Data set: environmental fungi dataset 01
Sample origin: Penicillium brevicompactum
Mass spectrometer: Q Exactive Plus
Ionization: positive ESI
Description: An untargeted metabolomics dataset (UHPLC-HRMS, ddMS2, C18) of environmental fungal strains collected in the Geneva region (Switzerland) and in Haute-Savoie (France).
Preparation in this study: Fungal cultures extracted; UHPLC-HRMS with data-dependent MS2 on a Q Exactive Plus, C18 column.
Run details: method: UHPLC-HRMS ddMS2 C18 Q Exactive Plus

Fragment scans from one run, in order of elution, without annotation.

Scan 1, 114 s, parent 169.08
Strong [above 33% of base peak]: 151.039
Weak [below 8%]: 67.055 / 68.998 / 95.050

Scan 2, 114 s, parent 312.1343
Strong [above 33% of base peak]: 98.061 / 144.066 / 169.076 / 312.134
Weak [below 8%]: 56.050 / 66.030 / 68.050 / 70.066 / 72.082 / 74.024 / 74.061 / 84.081 / 86.097 / 100.076 / 102.055

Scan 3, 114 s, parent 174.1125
Strong [above 33% of base peak]: 86.097
Medium [8-33%]: 128.107 / 132.102
Weak [below 8%]: 132.082 / 146.060 / 156.102

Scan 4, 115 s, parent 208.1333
Strong [above 33% of base peak]: 191.107 / 208.133
Medium [8-33%]: 135.080 / 145.101 / 151.075
Weak [below 8%]: 70.066 / 95.050 / 105.071 / 107.086 / 111.044 / 117.070 / 121.065 / 158.073 / 163.076 / 163.112 / 165.091 / 173.096 / 174.985 / 176.083 / 184.969 / 190.123

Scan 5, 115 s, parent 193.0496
Strong [above 33% of base peak]: 165.055 / 193.050
Medium [8-33%]: 119.049 / 137.060
Weak [below 8%]: 68.998 / 81.071 / 91.055 / 95.050 / 97.065 / 109.065 / 123.044 / 147.044 / 150.031 / 151.039 / 175.039

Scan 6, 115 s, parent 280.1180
Strong [above 33% of base peak]: 262.107
Medium [8-33%]: 215.070 / 217.086 / 280.118
Weak [below 8%]: 56.050 / 70.066 / 86.097 / 110.061 / 133.065 / 145.065 / 149.023 / 150.027 / 161.059 / 175.076 / 187.075 / 220.097 / 233.082 / 236.128 / 238.107 / 244.098 / 245.081 / 253.988 / 270.991

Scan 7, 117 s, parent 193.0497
Strong [above 33% of base peak]: 165.055
Medium [8-33%]: 119.049 / 193.050
Weak [below 8%]: 68.998 / 81.071 / 91.055 / 97.065 / 109.065 / 123.044 / 137.060 / 147.044 / 150.031

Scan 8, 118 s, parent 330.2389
Strong [above 33% of base peak]: 72.082 / 86.097 / 185.165 / 213.160
Medium [8-33%]: 217.155 / 330.239
Weak [below 8%]: 55.055 / 66.040 / 69.071 / 70.066 / 118.087

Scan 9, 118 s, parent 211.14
Strong [above 33% of base peak]: 165.055 / 193.050
Weak [below 8%]: 68.998 / 70.066 / 86.097 / 91.055 / 98.060 / 119.049 / 123.044 / 137.060 / 147.044 / 150.031 / 183.149

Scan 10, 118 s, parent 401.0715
Strong [above 33% of base peak]: 209.045
Medium [8-33%]: 163.039 / 191.034
Weak [below 8%]: 68.998 / 70.066 / 86.097 / 95.050 / 107.050 / 121.029 / 123.044 / 129.019 / 135.044 / 137.059 / 139.002 / 147.029 / 157.013 / 165.055 / 167.034 / 181.049 / 383.062

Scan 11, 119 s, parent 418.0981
Strong [above 33% of base peak]: 209.045
Medium [8-33%]: 163.039 / 191.034 / 383.061
Weak [below 8%]: 68.998 / 70.066 / 86.097 / 95.050 / 129.018 / 135.044 / 139.003 / 157.013 / 165.055 / 167.034 / 181.050 / 227.055 / 401.072

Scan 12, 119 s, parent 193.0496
Strong [above 33% of base peak]: 165.055
Medium [8-33%]: 119.049 / 193.050
Weak [below 8%]: 68.998 / 81.071 / 91.055 / 97.065 / 109.065 / 123.044 / 137.060 / 147.044 / 150.031

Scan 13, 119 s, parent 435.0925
Strong [above 33% of base peak]: 163.039 / 191.034 / 209.045 / 399.071
Medium [8-33%]: 70.066 / 135.044 / 181.050 / 192.042 / 227.055 / 311.055 / 339.050
Weak [below 8%]: 68.998 / 79.055 / 86.097 / 95.050 / 98.985 / 107.050 / 120.081 / 121.029 / 123.044 / 137.060 / 165.054 / 167.034 / 177.018 / 207.029 / 241.049 / 263.139 / 269.044 / 381.060 / 417.079 / 435.091

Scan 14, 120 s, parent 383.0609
Strong [above 33% of base peak]: 209.045
Medium [8-33%]: 68.998 / 70.066 / 163.039 / 213.123
Weak [below 8%]: 95.050 / 111.008 / 116.071 / 121.028 / 123.044 / 129.018 / 135.044 / 139.002 / 157.013 / 165.055 / 167.034 / 181.049 / 191.034 / 383.059

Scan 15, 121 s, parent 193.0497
Strong [above 33% of base peak]: 165.055
Medium [8-33%]: 119.049 / 193.050
Weak [below 8%]: 68.998 / 81.071 / 91.055 / 95.050 / 97.065 / 109.065 / 123.044 / 137.060 / 147.044 / 150.031

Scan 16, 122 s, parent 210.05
Strong [above 33% of base peak]: 164.042 / 210.048
Medium [8-33%]: 136.047
Weak [below 8%]: 68.998 / 96.053 / 108.053 / 122.032 / 135.044 / 138.027 / 144.961 / 163.039 / 166.058 / 168.038 / 182.053 / 192.037 / 194.096

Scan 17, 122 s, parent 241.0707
Strong [above 33% of base peak]: 135.044 / 163.039 / 195.065 / 209.045 / 223.060
Medium [8-33%]: 68.998 / 165.055 / 181.050 / 181.075 / 191.034 / 195.091 / 223.086
Weak [below 8%]: 79.055 / 91.055 / 95.050 / 107.050 / 109.065 / 121.029 / 123.044 / 137.059 / 164.047 / 167.034

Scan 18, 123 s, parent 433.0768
Strong [above 33% of base peak]: 207.029
Medium [8-33%]: 165.018 / 179.034 / 209.044 / 313.034 / 415.066 / 433.076
Weak [below 8%]: 65.921 / 70.066 / 86.097 / 98.985 / 135.044 / 137.024 / 161.023 / 163.039 / 173.092 / 229.049 / 257.044 / 285.039 / 289.034

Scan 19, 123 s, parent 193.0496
Strong [above 33% of base peak]: 165.055
Medium [8-33%]: 119.049 / 193.049
Weak [below 8%]: 68.998 / 81.070 / 91.055 / 95.049 / 109.065 / 123.044 / 137.060 / 147.044 / 150.031

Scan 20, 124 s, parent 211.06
Strong [above 33% of base peak]: 165.055 / 193.050
Medium [8-33%]: 70.066 / 86.097 / 98.060 / 119.049
Weak [below 8%]: 67.055 / 68.998 / 72.045 / 85.065 / 91.055 / 99.044 / 101.060 / 109.065 / 113.060 / 114.092 / 123.044 / 133.101 / 137.060 / 138.128 / 147.044 / 150.031 / 153.018 / 175.111 / 183.149

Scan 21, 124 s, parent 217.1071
Strong [above 33% of base peak]: 83.050 / 111.044 / 155.070 / 173.081 / 217.107
Medium [8-33%]: 89.060 / 101.060 / 129.055 / 199.096
Weak [below 8%]: 55.055 / 59.050 / 67.055 / 69.034 / 72.081 / 73.029 / 83.086 / 85.065 / 87.045 / 89.024 / 99.044 / 113.060 / 127.076 / 137.060 / 147.065 / 173.013

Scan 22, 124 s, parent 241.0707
Strong [above 33% of base peak]: 135.044 / 163.039 / 195.065 / 209.044 / 223.060
Medium [8-33%]: 165.055 / 181.050 / 191.034 / 223.086
Weak [below 8%]: 66.030 / 66.034 / 67.055 / 68.998 / 79.055 / 95.050 / 107.050 / 109.065 / 121.029 / 123.045 / 153.019 / 167.034 / 181.074 / 195.090 / 223.024

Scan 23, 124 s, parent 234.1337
Strong [above 33% of base peak]: 217.107
Medium [8-33%]: 83.050 / 111.044 / 155.070 / 173.081
Weak [below 8%]: 55.055 / 89.060 / 101.060 / 113.060 / 127.076 / 129.055 / 199.096

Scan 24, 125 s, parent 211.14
Strong [above 33% of base peak]: 165.055 / 193.050
Medium [8-33%]: 70.066 / 86.097 / 119.049
Weak [below 8%]: 68.998 / 85.065 / 91.055 / 97.065 / 98.060 / 99.045 / 109.065 / 113.060 / 123.044 / 133.102 / 137.060 / 138.128 / 147.044 / 150.031 / 153.018 / 167.070 / 183.149

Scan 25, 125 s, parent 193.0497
Strong [above 33% of base peak]: 165.055 / 193.050
Medium [8-33%]: 119.049
Weak [below 8%]: 68.998 / 81.070 / 91.055 / 95.050 / 109.065 / 123.044 / 137.060 / 147.044 / 150.031 / 175.039

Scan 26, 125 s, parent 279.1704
Strong [above 33% of base peak]: 120.081
Medium [8-33%]: 86.097 / 279.170
Weak [below 8%]: 93.070 / 103.055 / 132.102 / 149.023 / 233.165

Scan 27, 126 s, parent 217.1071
Strong [above 33% of base peak]: 83.050 / 111.044 / 155.070 / 173.081 / 217.107
Medium [8-33%]: 55.055 / 89.060 / 101.060 / 129.055 / 199.096
Weak [below 8%]: 59.050 / 67.055 / 83.086 / 85.065 / 87.044 / 89.024 / 99.044 / 113.060 / 127.075 / 147.065

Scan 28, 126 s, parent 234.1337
Strong [above 33% of base peak]: 173.081 / 217.107
Medium [8-33%]: 111.044 / 155.070
Weak [below 8%]: 55.055 / 65.974 / 83.050 / 89.060 / 101.060 / 127.076 / 129.055 / 199.096

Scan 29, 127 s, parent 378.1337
Strong [above 33% of base peak]: 360.123 / 378.134
Medium [8-33%]: 316.133
Weak [below 8%]: 70.066 / 86.097 / 116.071 / 120.081 / 249.113 / 260.107 / 262.123 / 264.139 / 276.139 / 286.122 / 288.103 / 288.137 / 290.118 / 292.133 / 304.100 / 304.134 / 315.125 / 332.128

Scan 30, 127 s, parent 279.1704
Strong [above 33% of base peak]: 86.097 / 120.081
Medium [8-33%]: 279.170
Weak [below 8%]: 93.070 / 103.055 / 132.102 / 149.024 / 166.086 / 233.165

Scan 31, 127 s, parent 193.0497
Strong [above 33% of base peak]: 165.055 / 193.050
Medium [8-33%]: 119.049
Weak [below 8%]: 68.998 / 81.070 / 91.055 / 109.065 / 123.044 / 137.060 / 147.044 / 150.031 / 175.039

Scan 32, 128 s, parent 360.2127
Strong [above 33% of base peak]: 86.097 / 201.123 / 229.118
Medium [8-33%]: 69.071 / 70.066 / 88.040 / 132.102 / 156.102 / 360.215
Weak [below 8%]: 72.081 / 84.081 / 87.100 / 96.081 / 98.024 / 116.070 / 120.081 / 138.091 / 141.102 / 142.086 / 183.113 / 213.123 / 217.133 / 245.130 / 247.128 / 342.202

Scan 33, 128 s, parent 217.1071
Strong [above 33% of base peak]: 83.050 / 111.044 / 155.070 / 173.081 / 217.107
Medium [8-33%]: 55.055 / 89.060 / 101.060 / 129.055 / 199.096
Weak [below 8%]: 59.050 / 72.045 / 73.029 / 83.086 / 85.065 / 87.044 / 89.024 / 99.044 / 100.040 / 111.080 / 113.060 / 118.065 / 127.075 / 130.032 / 147.065 / 157.076 / 173.013 / 175.087

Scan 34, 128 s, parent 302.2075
Strong [above 33% of base peak]: 86.097
Medium [8-33%]: 132.102 / 143.118 / 171.113 / 189.123 / 302.207
Weak [below 8%]: 69.071 / 70.066 / 75.056 / 257.185 / 284.197

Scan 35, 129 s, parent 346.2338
Strong [above 33% of base peak]: 86.097 / 187.144 / 215.139
Medium [8-33%]: 69.071 / 74.061 / 132.102 / 142.123 / 233.150 / 346.233
Weak [below 8%]: 52.948 / 56.050 / 58.066 / 70.066 / 72.081 / 84.045 / 84.081 / 101.071 / 110.071 / 116.070 / 139.039 / 143.117 / 152.108 / 169.135 / 197.128 / 310.212 / 328.223

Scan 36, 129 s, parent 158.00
Strong [above 33% of base peak]: 97.008 / 125.003
Medium [8-33%]: 78.998 / 106.992
Weak [below 8%]: 60.987 / 95.050 / 111.023 / 121.008 / 131.974 / 137.060 / 139.018 / 148.018 / 158.003

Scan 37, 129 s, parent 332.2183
Strong [above 33% of base peak]: 86.097 / 173.129 / 201.123
Medium [8-33%]: 60.045 / 70.066 / 132.102 / 219.134 / 332.218
Weak [below 8%]: 69.071 / 72.081 / 74.061 / 84.081 / 87.056 / 116.071 / 128.107 / 129.103 / 173.931 / 213.172 / 245.186 / 314.206

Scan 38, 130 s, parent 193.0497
Strong [above 33% of base peak]: 165.055 / 193.049
Medium [8-33%]: 119.049
Weak [below 8%]: 68.998 / 81.070 / 91.055 / 95.050 / 97.065 / 109.065 / 123.044 / 137.060 / 147.044 / 150.031 / 151.039 / 175.039

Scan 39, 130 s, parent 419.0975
Strong [above 33% of base peak]: 341.065
Medium [8-33%]: 72.081 / 165.054 / 193.050 / 299.055 / 313.071
Weak [below 8%]: 55.055 / 70.066 / 86.097 / 116.071 / 119.050 / 120.082 / 135.044 / 137.060 / 163.039 / 173.060 / 191.035 / 201.054 / 203.071 / 209.044 / 211.060 / 229.049 / 253.051 / 271.060 / 281.046 / 284.031 / 295.063 / 383.076 / 401.087

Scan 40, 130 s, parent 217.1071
Strong [above 33% of base peak]: 83.050 / 111.044 / 155.070 / 173.081 / 217.107
Medium [8-33%]: 55.055 / 89.060 / 101.060 / 129.055 / 199.097
Weak [below 8%]: 59.050 / 67.055 / 69.034 / 70.066 / 73.029 / 83.086 / 85.065 / 87.045 / 89.024 / 98.060 / 99.045 / 100.040 / 113.060 / 127.075 / 130.032 / 137.060 / 147.065 / 173.013 / 175.087
